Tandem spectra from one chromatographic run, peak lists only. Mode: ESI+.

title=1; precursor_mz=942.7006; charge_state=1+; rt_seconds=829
No.,m/e,relative abundance
1,924.8986,100
2,924.1548,54
3,906.8896,21

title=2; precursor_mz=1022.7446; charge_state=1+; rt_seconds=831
No.,m/e,relative abundance
1,1004.8602,31
2,891.8206,6
3,627.4705,100
4,609.4630,34
5,558.4196,7

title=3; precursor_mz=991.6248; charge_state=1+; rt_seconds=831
No.,m/e,relative abundance
1,973.8026,46
2,973.0373,8
3,963.7672,45
4,920.6721,100
5,902.6287,25
6,844.6302,5
7,828.6793,4
8,807.6170,27
9,789.5196,31
10,660.4976,16
11,642.4996,30
12,513.3167,83
13,497.4131,5
14,495.2590,6
15,479.4354,10
16,424.2219,16
17,311.0970,13
18,283.1785,7

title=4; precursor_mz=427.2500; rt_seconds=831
No.,m/e,relative abundance
1,427.2502,100
2,409.3455,2
3,371.2205,1
4,347.1516,2
5,345.1662,1
6,345.1367,1
7,329.1414,4
8,295.0849,1
9,281.0690,1
10,279.0893,4
11,279.0531,1
12,277.0740,2
13,265.0739,5
14,263.0580,8
15,261.0791,7
16,247.0635,14
17,223.0968,2
18,213.0069,1
19,210.9909,3
20,197.0115,2
21,196.9756,1
22,194.9958,8
23,180.9800,1
24,179.0009,10
25,167.0336,1
26,165.0906,1
27,164.9850,2

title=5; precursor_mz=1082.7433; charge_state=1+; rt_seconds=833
No.,m/e,relative abundance
1,1064.9041,29
2,1046.8201,4
3,1024.7528,24
4,917.8807,4
5,899.8724,4
6,661.5113,100
7,643.5085,44
8,629.5538,5
9,592.5610,5

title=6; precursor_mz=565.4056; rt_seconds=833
No.,m/e,relative abundance
1,547.4888,100
2,546.6639,33
3,535.3911,8
4,529.4557,8
5,509.3835,17
6,497.3858,94
7,496.5106,20
8,495.4261,6
9,481.4355,6
10,479.3723,11
11,473.3987,10
12,459.4297,10
13,441.3294,14
14,429.3352,8
15,427.3523,8
16,425.3395,24
17,413.3229,8
18,395.2977,5
19,375.2884,5
20,373.2787,5
21,363.3045,25
22,361.2273,21
23,357.2046,5
24,347.2597,6
25,345.2504,5
26,293.1284,6
27,271.2250,5
28,203.1123,17

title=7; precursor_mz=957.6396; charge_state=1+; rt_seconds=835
No.,m/e,relative abundance
1,939.8547,34
2,929.8029,40
3,886.7218,100
4,868.7073,21
5,844.7332,6
6,773.7101,26
7,755.6422,26
8,660.4976,15
9,642.5762,20
10,497.4271,5
11,479.3930,77
12,390.2671,8
13,277.1664,9
14,249.1413,5

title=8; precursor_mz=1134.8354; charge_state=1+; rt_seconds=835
No.,m/e,relative abundance
1,1117.0824,100

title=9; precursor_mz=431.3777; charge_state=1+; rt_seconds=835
No.,m/e,relative abundance
1,413.4007,100
2,412.4472,25
3,395.4286,46
4,394.3663,12

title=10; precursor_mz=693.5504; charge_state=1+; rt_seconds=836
No.,m/e,relative abundance
1,675.6575,5
2,580.4978,100
3,562.5417,13
4,449.4408,8
5,358.3397,8
6,245.1911,12

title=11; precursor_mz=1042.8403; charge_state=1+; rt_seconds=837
No.,m/e,relative abundance
1,1025.8246,13
2,1024.8300,100
3,1006.8524,28
4,998.8917,8
5,997.2984,10
6,985.0768,5
7,973.9252,6
8,948.7932,10
9,946.7608,6
10,904.9474,7
11,896.8610,8
12,842.8586,4
13,829.7098,4
14,764.6351,7
15,738.8590,4
16,658.4745,6
17,654.8922,4
18,618.2627,6
19,377.2426,6

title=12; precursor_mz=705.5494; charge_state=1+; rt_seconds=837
No.,m/e,relative abundance
1,687.6724,26
2,686.8090,10
3,606.5546,30
4,592.5294,100
5,588.5922,5
6,574.5374,16
7,475.4706,11
8,344.2968,8
9,231.1388,10

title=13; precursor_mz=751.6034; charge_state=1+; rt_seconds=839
No.,m/e,relative abundance
1,734.8028,6
2,733.6806,100
3,732.6611,17
4,719.8179,5
5,715.5251,15
6,706.6645,13
7,705.7195,6
8,693.6194,67
9,691.7093,5
10,513.5084,5
11,512.4008,9
12,494.4338,6
13,475.3386,8
14,474.3488,19
15,456.5333,6

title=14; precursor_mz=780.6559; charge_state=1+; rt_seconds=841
No.,m/e,relative abundance
1,762.6251,100
2,459.6545,10
3,449.3706,43
4,421.3776,17
5,404.2837,10
6,374.8942,10
7,352.2600,47
8,351.2572,69
9,245.1854,53
10,225.1853,11
11,213.8173,9
12,184.0730,79
13,183.8240,8
14,161.8812,8
15,150.8806,8
16,134.8893,8
17,132.1020,9
18,114.0278,10
19,90.9292,9

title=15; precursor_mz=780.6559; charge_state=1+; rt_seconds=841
No.,m/e,relative abundance
1,763.5245,7
2,762.6774,100
3,744.7546,11
4,722.6807,6
5,693.6226,99
6,245.2949,5

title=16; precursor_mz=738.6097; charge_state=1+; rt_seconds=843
No.,m/e,relative abundance
1,534.4627,17
2,467.3838,15
3,466.3998,17
4,449.3730,100
5,427.2908,6
6,421.3784,84
7,403.3677,6
8,336.2892,8
9,245.1856,100
10,227.1752,24
11,200.1642,16
12,199.1803,43
13,184.0731,7
14,132.1016,20

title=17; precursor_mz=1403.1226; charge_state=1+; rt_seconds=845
No.,m/e,relative abundance
1,1386.0927,9
2,1385.2202,100
3,1375.1310,15
4,1371.2257,12
5,1368.3524,11
6,1367.3214,26
7,1340.5171,23
8,1339.1492,9
9,1330.2998,15
10,1309.9863,14
11,1285.3948,9
12,1272.4937,10
13,1260.2189,15
14,1258.1265,11
15,1251.4579,9
16,1242.8439,10
17,1203.1053,12
18,1126.2261,8
19,1108.6453,11
20,1020.9828,9
21,935.7832,10
22,911.7047,10
23,853.3812,12
24,758.8002,12
25,740.3303,12
26,709.3694,10
27,695.5811,8
28,551.3621,9

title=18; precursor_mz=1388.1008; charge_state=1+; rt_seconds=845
No.,m/e,relative abundance
1,1370.9957,15
2,1370.2839,100
3,1369.6372,44
4,1357.1943,6
5,1356.2430,18
6,1352.1027,18
7,1345.2069,6
8,1344.3271,7
9,1329.7605,13
10,1318.6749,10
11,1308.1777,7
12,1301.8721,6
13,1291.2805,10
14,1224.1986,6
15,1206.2733,6
16,1159.9176,7
17,1157.0986,6
18,1062.0453,8
19,1032.0172,7
20,956.7876,6
21,830.3484,6
22,819.4885,5
23,732.4858,6
24,695.6754,23
25,694.7723,44
26,691.2408,6
27,635.3950,9
28,421.4462,6

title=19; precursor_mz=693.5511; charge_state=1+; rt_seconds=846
No.,m/e,relative abundance
1,580.4770,100
2,562.5117,14
3,449.4143,8
4,358.2739,9
5,245.1659,13

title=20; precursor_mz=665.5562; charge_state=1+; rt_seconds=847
No.,m/e,relative abundance
1,648.5863,9
2,647.6051,57
3,646.9016,10
4,629.4966,9
5,609.4625,10
6,597.4740,5
7,580.5172,9
8,552.4478,20
9,534.5248,28
10,466.4510,100
11,463.4238,6
12,449.4291,7
13,401.3746,17
14,384.3931,10
15,313.2612,8
16,200.1067,8

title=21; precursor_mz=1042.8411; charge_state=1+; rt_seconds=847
No.,m/e,relative abundance
1,1025.8083,9
2,1024.9895,100
3,1024.3429,19
4,1010.9066,10
5,1007.1495,7
6,998.8466,4
7,996.9540,5
8,974.3851,5
9,731.4796,6

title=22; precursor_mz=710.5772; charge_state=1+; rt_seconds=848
No.,m/e,relative abundance
1,693.5876,20
2,692.6698,100
3,691.6606,4
4,674.6424,9
5,516.5966,6

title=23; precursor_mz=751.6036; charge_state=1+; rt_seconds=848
No.,m/e,relative abundance
1,734.5491,9
2,733.6436,84
3,732.7358,36
4,723.7491,6
5,715.6036,10
6,707.6916,5
7,706.5354,6
8,697.7122,4
9,694.5153,5
10,693.6189,100
11,693.0181,8
12,691.8722,6
13,573.6083,4
14,562.5620,5
15,427.4089,5

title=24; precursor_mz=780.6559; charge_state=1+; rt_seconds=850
No.,m/e,relative abundance
1,763.7032,9
2,762.6836,100
3,744.7361,10
4,722.5178,6
5,693.6088,89
6,639.6013,5
7,245.1697,4

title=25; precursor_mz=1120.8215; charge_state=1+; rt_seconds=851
No.,m/e,relative abundance
1,1102.9409,100

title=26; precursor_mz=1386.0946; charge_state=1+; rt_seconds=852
No.,m/e,relative abundance
1,1369.0929,32
2,1368.1986,70
3,1367.5175,9
4,1354.0343,22
5,1350.2655,27
6,1332.7146,19
7,1324.1279,7
8,1287.0486,8
9,1273.5044,7
10,1261.0482,7
11,1250.1425,15
12,1165.8066,14
13,1149.5968,15
14,1092.8901,9
15,1060.9503,8
16,1018.7920,10
17,965.5973,9
18,861.8600,8
19,793.4388,10
20,694.3554,11
21,693.6997,100
22,693.0527,23
23,689.9513,7
24,665.6086,8
25,586.3514,7
26,581.3525,9
27,580.5947,9
28,433.3817,14

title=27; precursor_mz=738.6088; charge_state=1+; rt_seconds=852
No.,m/e,relative abundance
1,719.6298,7
2,534.4619,6
3,467.3829,10
4,466.3997,13
5,463.3881,4
6,449.3730,67
7,435.3933,4
8,427.2901,5
9,421.3784,59
10,403.3687,5
11,380.3149,13
12,336.2895,7
13,245.1856,100
14,231.1702,6
15,227.1752,22
16,200.1642,13
17,199.1803,33
18,184.0732,11
19,132.1017,15

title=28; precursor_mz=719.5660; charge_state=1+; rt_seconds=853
No.,m/e,relative abundance
1,701.6047,11
2,691.5964,4
3,606.4902,100
4,588.5175,13
5,475.4594,9
6,358.2884,7
7,245.1385,10

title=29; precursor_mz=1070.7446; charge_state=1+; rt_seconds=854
No.,m/e,relative abundance
1,1052.8352,40
2,905.7982,5
3,675.4750,28
4,661.4921,100
5,657.4883,13
6,643.4911,47
7,625.4940,6
8,592.4387,7

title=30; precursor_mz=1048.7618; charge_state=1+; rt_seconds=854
No.,m/e,relative abundance
1,1030.8536,40
2,1012.9360,6
3,917.9120,6
4,627.5171,100
5,609.4441,36
6,591.5682,4
7,558.3741,4

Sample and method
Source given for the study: soil microbial community
Instrument: LTQ Orbitrap Velos Pro
Study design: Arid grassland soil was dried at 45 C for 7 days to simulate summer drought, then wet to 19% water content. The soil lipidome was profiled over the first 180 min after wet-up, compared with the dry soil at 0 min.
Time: 10 min after wet-up
Method: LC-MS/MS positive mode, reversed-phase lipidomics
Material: arid grassland soil
Treatment: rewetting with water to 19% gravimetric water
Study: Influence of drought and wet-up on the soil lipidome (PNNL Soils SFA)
